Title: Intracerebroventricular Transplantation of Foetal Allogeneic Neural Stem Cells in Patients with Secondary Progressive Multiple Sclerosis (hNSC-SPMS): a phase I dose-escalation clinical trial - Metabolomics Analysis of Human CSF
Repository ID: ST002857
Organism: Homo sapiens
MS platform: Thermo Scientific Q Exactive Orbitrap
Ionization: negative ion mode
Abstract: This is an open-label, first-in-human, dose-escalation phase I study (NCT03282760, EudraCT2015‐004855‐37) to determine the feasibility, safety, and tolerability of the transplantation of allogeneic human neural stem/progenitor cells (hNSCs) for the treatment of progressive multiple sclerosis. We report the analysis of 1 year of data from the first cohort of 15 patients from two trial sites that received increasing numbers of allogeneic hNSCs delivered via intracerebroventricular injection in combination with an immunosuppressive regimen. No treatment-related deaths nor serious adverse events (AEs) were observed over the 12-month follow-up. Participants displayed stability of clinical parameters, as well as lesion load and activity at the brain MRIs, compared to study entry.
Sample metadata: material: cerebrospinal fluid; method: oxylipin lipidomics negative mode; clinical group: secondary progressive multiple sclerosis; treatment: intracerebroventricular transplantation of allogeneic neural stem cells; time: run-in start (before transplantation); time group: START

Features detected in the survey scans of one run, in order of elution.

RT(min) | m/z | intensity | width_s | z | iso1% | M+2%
0.41 | 115.029 | 3.1e4 | 6 | - | - | -
0.41 | 194.056 | 3.0e4 | 6 | - | - | -
0.41 | 189.041 | 2.8e4 | 3 | - | - | -
0.41 | 218.068 | 2.7e4 | 5 | - | - | -
0.41 | 180.041 | 2.7e4 | 3 | - | - | -
0.41 | 234.100 | 2.6e4 | 7 | - | - | -
0.41 | 160.062 | 2.5e4 | 6 | - | - | -
0.41 | 150.915 | 2.4e4 | 8 | - | - | -
0.41 | 145.051 | 2.0e5 | 11 | - | - | -
0.41 | 149.046 | 1.2e5 | 10 | - | - | -
0.41 | 164.046 | 1.2e5 | 9 | - | - | -
0.41 | 146.035 | 1.0e5 | 9 | - | - | -
0.41 | 144.056 | 9.9e4 | 17 | - | - | -
0.41 | 173.046 | 7.5e4 | 11 | - | - | -
0.41 | 191.057 | 7.3e4 | 8 | - | - | -
0.41 | 216.089 | 7.1e4 | 10 | - | - | -
0.41 | 179.057 | 6.8e4 | 10 | - | - | -
0.41 | 190.073 | 5.0e4 | 10 | - | - | -
0.41 | 199.062 | 4.7e4 | 12 | - | - | -
0.41 | 232.084 | 4.2e4 | 7 | - | - | -
0.41 | 203.057 | 4.0e4 | 7 | - | - | -
0.41 | 162.030 | 3.9e4 | 7 | - | - | -
0.41 | 220.084 | 3.4e4 | 7 | - | - | -
0.41 | 200.093 | 3.2e4 | 18 | - | - | -
0.41 | 241.084 | 2.8e4 | 5 | - | - | -
0.41 | 155.070 | 2.7e4 | 9 | - | - | -
0.41 | 235.083 | 2.7e4 | 2 | - | - | -
0.41 | 226.073 | 2.5e4 | 5 | - | - | -
0.41 | 242.943 | 2.4e4 | 2 | - | - | -
0.42 | 166.061 | 1.1e5 | 15 | - | - | -
0.42 | 156.056 | 5.9e4 | 14 | - | - | -
0.42 | 219.088 | 5.6e4 | 17 | - | - | -
0.42 | 246.100 | 3.5e4 | 10 | - | - | -
0.42 | 167.045 | 3.4e4 | 14 | - | - | -
0.42 | 210.078 | 3.0e4 | 9 | - | - | -
0.42 | 223.083 | 2.5e4 | 4 | - | - | -
0.42 | 139.016 | 2.4e4 | 6 | - | - | -
0.42 | 132.019 | 2.4e4 | 5 | - | - | -
0.42 | 187.941 | 2.2e4 | 7 | - | - | -
0.43 | 163.050 | 4.1e4 | 17 | - | - | -
